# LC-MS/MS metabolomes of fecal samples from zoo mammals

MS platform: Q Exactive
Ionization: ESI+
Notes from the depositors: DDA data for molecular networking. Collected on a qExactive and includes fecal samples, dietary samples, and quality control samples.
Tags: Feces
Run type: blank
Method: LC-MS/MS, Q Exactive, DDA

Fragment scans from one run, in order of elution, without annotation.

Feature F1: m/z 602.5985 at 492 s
63.9100=3,
74.9888=3,
127.0838=3,
282.2786=8,
295.3093=26,
308.2943=4,
321.3253=28,
327.2151=4,
517.9931=4,
602.5989=100

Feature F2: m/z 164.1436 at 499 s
122.0966=8,
123.0917=90,
124.0870=15,
124.0953=5,
164.1435=100

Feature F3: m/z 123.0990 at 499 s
82.0652=100,
83.0604=35

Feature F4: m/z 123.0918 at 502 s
82.0652=2,
123.0917=100

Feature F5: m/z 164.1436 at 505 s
122.0965=8,
123.0917=100,
124.0869=11,
124.0952=6,
164.1434=94

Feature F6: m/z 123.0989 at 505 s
82.0651=100

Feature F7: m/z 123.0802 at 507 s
82.0651=100,
83.0605=29

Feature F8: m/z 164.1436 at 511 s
122.0964=5,
123.0917=100,
124.0875=6,
124.0940=5,
164.1435=58

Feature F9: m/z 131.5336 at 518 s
74.0965=5,
86.0965=6,
87.0040=56,
88.0043=100,
89.0019=8,
96.0091=8,
97.0096=79,
98.0074=15,
99.0132=5,
100.0136=6,
106.0150=5,
110.0196=4,
111.0201=29,
111.0435=4,
112.0177=5,
113.9636=7,
115.9641=18,
117.9591=5

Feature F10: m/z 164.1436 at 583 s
122.0962=2,
123.0917=100,
124.0953=7,
151.8995=1,
164.1434=61

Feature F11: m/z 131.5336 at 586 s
57.0465=4,
74.0964=5,
78.9993=6,
79.9931=4,
87.0040=21,
88.0042=100,
89.0019=25,
97.0095=97,
98.0073=11,
106.0147=7,
111.0203=27,
115.9641=28

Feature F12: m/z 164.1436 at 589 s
116.0279=1,
122.0965=2,
123.0917=100,
124.0872=2,
124.0953=5,
164.1435=77

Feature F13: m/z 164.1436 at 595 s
122.0964=5,
123.0917=100,
124.0874=1,
124.0955=5,
164.1434=98

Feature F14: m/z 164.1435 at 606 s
122.0965=4,
123.0917=59,
124.0870=1,
124.0953=3,
164.1434=100

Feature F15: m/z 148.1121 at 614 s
64.9275=19,
82.9378=1,
105.9538=7,
123.9644=100,
124.9680=7,
148.1120=47

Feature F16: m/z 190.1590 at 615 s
96.0054=2,
106.9043=2,
108.9041=27,
147.9316=3,
149.9309=22,
150.1273=8,
175.1049=2,
190.1589=100

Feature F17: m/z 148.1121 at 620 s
64.9275=17,
105.9537=7,
123.9644=100,
124.9681=8,
148.1121=89

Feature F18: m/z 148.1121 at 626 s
64.9274=22,
82.9375=1,
105.9538=9,
108.0808=1,
123.9644=100,
124.9682=8,
148.1120=46

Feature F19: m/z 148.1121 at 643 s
64.9275=19,
82.9379=2,
105.9538=6,
123.9644=100,
124.9683=6,
148.1121=45

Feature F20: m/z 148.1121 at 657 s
64.9275=18,
105.9539=7,
108.0808=1,
123.9645=100,
124.9680=8,
148.1121=43

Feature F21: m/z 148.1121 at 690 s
64.9275=19,
105.9537=7,
108.0808=1,
123.9644=100,
124.9685=7,
148.1121=46

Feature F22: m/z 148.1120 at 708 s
64.9274=19,
82.9376=1,
105.9537=8,
123.9643=100,
124.9681=8,
148.1119=11

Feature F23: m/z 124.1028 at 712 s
83.0604=100,
107.0606=20

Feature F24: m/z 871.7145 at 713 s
106.9510=8,
122.9242=30,
130.8819=6,
146.1217=6,
226.9512=13,
242.9255=100,
258.8997=42,
326.9334=8,
544.6419=6

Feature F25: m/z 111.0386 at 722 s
70.0402=7,
87.0041=13,
88.0042=100,
89.0020=18,
90.8590=6,
97.0095=81,
100.0110=7

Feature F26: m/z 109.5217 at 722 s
65.9926=3,
68.9936=1,
69.0449=1,
71.9402=9,
72.9372=4,
74.9977=12,
77.9987=5,
84.0029=8,
86.0063=6,
87.0040=100,
95.0119=1,
96.0092=25,
98.0136=24,
107.0189=1

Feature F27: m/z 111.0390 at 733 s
56.9649=2,
58.0883=1,
70.0400=7,
71.0243=2,
72.9373=3,
77.9987=3,
87.0041=100,
88.0040=23,
96.0092=28,
97.0095=27,
98.0071=4,
106.0150=3

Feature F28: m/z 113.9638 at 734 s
62.0239=3,
69.0335=2,
70.0653=3,
71.0292=82,
72.0809=3,
72.9372=9,
80.0344=40,
81.9957=8,
83.0380=2,
90.9478=2,
91.0012=100,
91.9996=18,
94.0451=6,
96.0808=2,
100.0064=14,
100.0240=3,
101.0048=2,
113.9637=2

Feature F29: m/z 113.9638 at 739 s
62.0241=3,
69.0336=3,
70.0289=2,
70.0653=5,
71.0292=100,
72.0809=4,
72.9372=31,
80.0344=54,
81.9959=6,
86.0601=1,
90.9478=6,
91.0012=77,
91.9996=18,
94.0451=5,
96.0807=2,
100.0064=13,
100.0241=6,
113.9640=5

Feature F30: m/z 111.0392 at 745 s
70.0401=3,
72.9372=5,
77.9988=4,
87.0041=100,
88.0041=6,
90.9478=3,
96.0093=22,
97.0096=7,
98.0072=2,
99.0132=2

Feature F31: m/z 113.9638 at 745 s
62.0239=2,
69.0337=2,
70.0289=1,
70.0651=2,
71.0292=100,
72.0809=2,
72.9372=47,
80.0344=48,
81.9960=2,
86.0600=1,
90.9479=11,
91.0012=49,
91.9996=11,
94.0452=4,
96.0814=2,
100.0063=6,
100.0244=4,
113.9639=7

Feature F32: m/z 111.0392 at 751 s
56.9651=2,
68.9932=1,
70.0400=3,
70.9579=1,
72.9372=4,
77.9987=5,
87.0041=100,
88.0041=4,
90.9480=2,
96.0093=23,
97.0095=4,
99.0130=2

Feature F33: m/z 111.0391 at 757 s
55.9347=1,
70.0402=2,
70.9580=1,
72.9372=5,
77.9988=3,
87.0041=100,
88.0038=3,
90.9477=3,
96.0093=26,
97.0094=4,
99.0136=2,
108.9582=1

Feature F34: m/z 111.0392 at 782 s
55.9348=1,
56.9651=2,
70.0399=2,
70.9420=3,
70.9580=3,
72.9372=4,
77.9988=4,
87.0041=100,
88.0041=7,
88.0232=2,
89.0021=2,
90.9477=2,
96.0093=26,
97.0095=7,
97.0284=2,
98.0073=2,
99.0139=2,
108.9583=1

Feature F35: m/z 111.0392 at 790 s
55.9348=2,
56.9652=3,
60.0447=2,
70.0401=3,
70.9420=5,
70.9580=3,
72.9371=6,
77.9987=4,
87.0041=100,
88.0042=7,
88.0230=3,
89.0021=2,
90.9478=3,
96.0093=22,
97.0095=9,
97.0285=2,
98.0071=1,
99.0135=3

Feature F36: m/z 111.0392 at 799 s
56.9651=8,
60.0447=3,
70.0400=3,
70.9419=8,
70.9580=6,
72.9371=5,
77.9987=5,
79.0178=3,
87.0040=100,
88.0042=13,
88.0232=9,
89.0019=2,
90.9477=3,
96.0093=25,
97.0095=13,
97.0283=4,
98.0073=3,
99.0135=4

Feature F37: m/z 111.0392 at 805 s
56.9652=12,
60.0447=4,
70.0401=3,
70.9420=8,
70.9580=6,
72.9372=5,
77.9988=5,
79.0181=5,
87.0041=100,
88.0042=13,
88.0232=14,
89.0019=4,
90.9477=4,
96.0093=27,
97.0095=17,
97.0284=3,
98.0071=4,
99.0134=3

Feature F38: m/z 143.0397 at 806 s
56.9652=3,
59.9305=3,
60.9580=24,
70.0126=2,
78.9971=4,
79.0179=13,
84.9597=39,
88.0232=13,
97.0076=16,
102.0131=5,
102.0217=3,
102.9702=8,
113.9638=3,
118.9675=21,
119.9679=2,
120.0236=100,
120.9651=5,
125.0232=4

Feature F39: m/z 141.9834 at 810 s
58.9612=8,
59.9306=14,
60.9580=24,
72.9372=9,
79.0179=7,
82.0138=5,
88.0231=6,
97.0075=16,
100.0244=24,
100.9569=6,
102.0132=5,
113.9637=21,
116.9724=5,
118.0350=10,
118.9675=100,
120.0236=91,
131.9742=7,
141.9834=18

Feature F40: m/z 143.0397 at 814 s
56.9651=3,
59.9306=3,
60.9580=19,
78.9970=3,
79.0179=6,
84.9597=56,
88.0232=5,
97.0076=16,
102.0130=5,
102.0219=4,
102.9703=10,
113.9636=4,
118.9674=24,
120.0236=100,
120.9650=5,
120.9803=3,
125.0233=4,
125.9859=3

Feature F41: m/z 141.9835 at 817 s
56.9426=5,
58.9612=4,
59.9306=16,
60.9580=18,
72.9372=8,
82.0136=4,
90.9478=5,
97.0076=12,
100.0244=25,
100.9569=5,
101.0251=7,
113.9638=16,
116.9718=6,
118.0350=9,
118.9675=100,
120.0236=74,
131.9743=6,
141.9835=15

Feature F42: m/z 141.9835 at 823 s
56.9426=4,
59.9305=14,
60.9580=12,
72.9372=9,
82.0136=4,
90.9477=4,
97.0077=9,
100.0244=22,
100.9569=7,
101.0249=5,
113.9638=16,
116.9723=5,
118.0349=8,
118.9675=100,
120.0237=52,
123.0406=4,
131.9743=7,
141.9835=15

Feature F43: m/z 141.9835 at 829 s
56.9426=6,
59.9306=13,
60.9580=8,
70.0653=5,
72.9372=12,
90.9478=8,
97.0077=9,
100.0243=24,
100.9568=5,
101.0251=7,
113.9638=25,
116.9723=5,
118.0349=9,
118.9675=100,
119.9680=4,
120.0237=51,
131.9742=8,
141.9835=17

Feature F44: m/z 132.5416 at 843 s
72.9372=100,
73.9376=3,
75.0097=2,
84.0151=8,
86.0965=5,
90.0149=1,
90.9477=49,
91.9480=2,
93.0203=5,
108.9584=9,
112.0281=2,
113.9638=76,
114.9657=3

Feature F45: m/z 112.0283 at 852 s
56.9652=22,
57.0339=3,
62.0021=2,
66.0047=2,
69.0336=2,
70.0288=5,
70.0653=4,
70.9419=11,
70.9580=2,
71.9404=5,
74.9754=2,
75.0098=21,
75.0441=2,
84.0150=100,
88.9524=4,
90.0150=6,
93.0203=66,
96.0081=3

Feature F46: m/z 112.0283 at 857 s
56.9652=25,
57.0339=3,
62.0022=3,
69.0337=2,
70.0288=4,
70.0653=3,
70.9419=8,
71.9403=3,
74.9753=2,
75.0098=23,
75.0441=2,
84.0150=100,
88.9524=3,
90.0149=5,
93.0203=63,
96.0079=2,
99.0203=2,
107.0311=3

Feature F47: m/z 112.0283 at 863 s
56.9651=24,
57.0339=3,
62.0021=2,
66.0044=2,
70.0288=4,
70.0652=3,
70.9419=6,
71.9404=2,
74.9755=2,
75.0098=23,
75.0440=3,
84.0150=100,
88.9524=3,
90.0150=5,
93.0203=65,
96.0080=2,
99.0203=2,
107.0312=3

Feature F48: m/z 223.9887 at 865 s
56.9185=3,
56.9652=5,
72.9866=4,
96.1157=4,
130.8635=4,
131.0016=30,
149.0123=100,
155.9743=7,
164.9853=6,
167.0225=41,
172.0279=17,
177.0058=6,
182.9509=18,
184.9697=9,
195.1171=5,
200.9721=5

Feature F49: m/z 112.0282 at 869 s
56.9651=24,
57.0339=4,
62.0021=2,
66.0045=2,
69.0335=2,
70.0289=4,
70.9419=6,
71.9403=2,
74.9754=2,
75.0098=21,
75.0442=3,
84.0150=100,
88.9527=2,
90.0150=5,
93.0203=67,
96.0080=3,
99.0203=4,
107.0307=2

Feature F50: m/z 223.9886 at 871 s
49.9996=2,
52.0360=2,
56.9651=7,
131.0013=27,
149.0121=100,
155.9745=6,
167.0224=29,
172.0287=11,
177.9567=3,
182.9505=18,
184.9698=11

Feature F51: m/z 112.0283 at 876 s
56.9652=25,
57.0339=3,
62.0022=2,
66.0042=2,
70.0289=3,
70.9419=5,
71.9404=2,
74.9755=2,
75.0098=24,
75.0441=3,
84.0150=100,
88.9525=2,
90.0150=6,
93.0203=67,
96.0081=2,
99.0202=3,
107.0309=2,
112.0281=2

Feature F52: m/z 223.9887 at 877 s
56.9652=5,
69.9237=2,
131.0016=24,
141.9586=3,
149.0121=100,
155.9747=4,
167.0231=27,
172.0279=18,
177.9563=6,
182.9512=15,
184.9695=12,
190.0381=3,
200.9733=5

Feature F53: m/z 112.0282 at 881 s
56.9651=28,
57.0338=4,
62.0021=2,
69.0335=2,
70.0289=3,
70.9419=7,
71.9403=2,
74.9754=3,
75.0097=18,
75.0440=2,
84.0150=100,
88.9524=2,
90.0151=6,
93.0203=86,
96.0078=2,
99.0203=4,
107.0309=2,
112.0281=3

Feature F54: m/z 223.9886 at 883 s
56.9651=7,
60.9128=2,
112.9909=3,
128.0818=4,
131.0016=32,
138.8646=3,
149.0123=100,
150.0156=4,
155.9743=6,
159.9699=4,
167.0229=28,
168.0260=3,
172.0284=16,
177.9566=6,
182.9506=15,
184.9687=6

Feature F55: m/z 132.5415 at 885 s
56.9651=2,
57.9351=2,
72.9372=100,
73.9376=3,
75.0098=2,
84.0150=10,
86.0964=9,
90.0151=2,
90.9477=49,
91.9481=1,
93.0203=9,
99.0203=1,
103.0231=1,
105.0698=2,
108.9583=8,
112.0281=3,
113.9637=76,
114.9654=2

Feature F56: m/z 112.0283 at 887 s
56.9651=25,
57.0338=4,
62.0022=3,
66.0043=2,
70.0289=3,
70.9419=6,
71.9404=2,
74.9754=2,
75.0097=17,
75.0441=2,
84.0150=100,
88.9524=2,
90.0150=6,
93.0203=92,
96.0081=3,
99.0203=5,
107.0309=3,
112.0281=2

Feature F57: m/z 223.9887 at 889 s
56.9652=5,
64.8839=3,
95.0494=4,
129.0844=3,
131.0013=32,
149.0121=100,
149.8787=3,
150.0158=5,
167.0230=33,
172.0285=17,
177.0070=4,
177.9560=7,
182.9503=8,
184.9691=15,
190.0397=4,
200.9722=4

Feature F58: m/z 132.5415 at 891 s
55.9348=1,
56.9652=1,
57.9352=2,
72.9372=100,
73.9376=3,
75.0097=2,
84.0150=10,
86.0965=9,
90.0150=3,
90.9477=49,
91.9479=1,
93.0203=9,
99.0203=1,
105.0698=1,
108.9583=8,
112.0282=3,
113.9637=76,
114.9659=2

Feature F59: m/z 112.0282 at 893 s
56.9651=24,
57.0339=3,
62.0021=2,
66.0047=2,
70.0288=3,
70.9419=5,
71.9403=2,
74.9754=2,
75.0097=15,
75.0441=2,
84.0150=100,
88.9523=1,
90.0149=4,
93.0203=83,
96.0080=2,
99.0203=3,
107.0309=2,
112.0280=2

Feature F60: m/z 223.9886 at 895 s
56.9652=4,
90.8961=2,
131.0016=27,
149.0123=100,
150.0156=4,
155.9745=5,
164.9843=4,
167.0232=27,
172.0280=19,
177.9570=4,
182.9508=11,
184.9696=4,
200.9735=4

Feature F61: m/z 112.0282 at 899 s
56.9652=26,
57.0338=4,
62.0022=3,
66.0046=1,
69.0336=2,
70.0288=4,
70.9419=6,
71.0073=2,
71.9402=2,
74.9755=3,
75.0097=15,
75.0441=2,
84.0150=100,
88.9526=2,
90.0150=6,
93.0203=91,
96.0082=2,
99.0203=5
